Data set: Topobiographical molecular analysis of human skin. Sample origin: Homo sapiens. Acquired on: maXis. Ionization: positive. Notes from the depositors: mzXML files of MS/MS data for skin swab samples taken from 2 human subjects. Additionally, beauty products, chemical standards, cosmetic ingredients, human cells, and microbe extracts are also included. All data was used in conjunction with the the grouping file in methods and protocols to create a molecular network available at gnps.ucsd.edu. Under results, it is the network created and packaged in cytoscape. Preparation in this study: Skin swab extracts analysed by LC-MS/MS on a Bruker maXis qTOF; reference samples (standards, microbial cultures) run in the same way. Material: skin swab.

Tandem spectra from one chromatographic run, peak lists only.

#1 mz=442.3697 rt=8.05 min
Large, 20-100% | 362.332 323.350 426.344 427.342 283.264 300.267 398.373 151.093 152.101 440.357 439.362

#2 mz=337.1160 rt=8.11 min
Large, 20-100% | 273.170 111.117 287.864 281.864

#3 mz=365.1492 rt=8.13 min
Large, 20-100% | 363.171 312.685 318.907 278.901 149.016 244.154 105.031 107.083 141.108 142.992 203.893

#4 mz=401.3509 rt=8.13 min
Large, 20-100% | 291.266 357.119 107.087 129.049 209.133 387.015 93.073 108.088 123.082 337.345 95.085 131.046 141.070 225.159 167.106 335.824 383.329 399.303

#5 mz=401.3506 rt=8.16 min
Large, 20-100% | 291.269 399.321 399.349 399.255 142.081 105.074 173.133 273.183 383.326 117.067 187.112 243.207 330.330 356.965 95.087 157.101 255.218 308.103 365.326 91.053 97.101 180.145 248.984 272.208 123.113 158.069 197.126 347.324

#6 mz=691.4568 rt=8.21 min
Large, 20-100% | 653.460 415.239 483.365 125.095 227.132 398.222 689.468 209.079 625.503 397.223 484.368 233.171 649.456 655.465 239.242 654.463 187.093 486.345 129.060 195.057 638.097 660.474 688.490 188.098 189.113 383.323 485.381 689.348

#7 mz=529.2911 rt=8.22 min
Large, 20-100% | 492.390 425.320 193.126 209.116 372.325 142.937 450.398 191.104 225.183 312.161 353.304 405.291 527.274 167.075 167.114 235.136 491.370 493.390 230.151 241.140 325.226 354.310 405.357 449.322

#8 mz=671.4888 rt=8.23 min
Medium, 5-20% | 416.233 97.101 398.227 417.232 668.621 171.101 229.127 337.849 253.174 494.367 91.055 107.089 109.063 124.083 159.131 414.097 466.338 621.488 189.115
Large, 20-100% | 415.230 653.460 397.223 227.128 483.369 654.468 484.373 228.130 125.095

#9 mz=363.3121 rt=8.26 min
Large, 20-100% | 163.073 111.966 106.034 112.086 222.121 164.095 165.087 149.021

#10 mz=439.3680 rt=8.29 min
Large, 20-100% | 107.086 105.070 119.086 241.210 205.168 163.116 107.107 203.150 314.685 420.338 285.205 421.339 150.096 151.096 241.103 163.072 173.132 215.010 393.396 91.056 133.063 144.092 215.174 217.191 223.123 288.232 391.348 203.178

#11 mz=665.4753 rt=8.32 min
Large, 20-100% | 237.156 537.794 355.332 663.470 309.109 141.115 662.458 599.426 662.353 337.116 616.432 627.410 227.128 303.853 387.229 203.133 291.054 321.204 506.424 530.259 600.435 619.195 110.070 125.097 338.232 355.209 365.134 245.143

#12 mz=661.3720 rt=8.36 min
Medium, 5-20% | 159.106 207.134 647.458 169.101 239.085 314.280 455.333 582.526 583.500 267.151 317.248 406.313 507.337 177.055 223.141 285.175 353.353 659.461 225.144 227.168
Large, 20-100% | 541.402 542.413 377.194 659.424 461.350 309.122 293.212 658.500
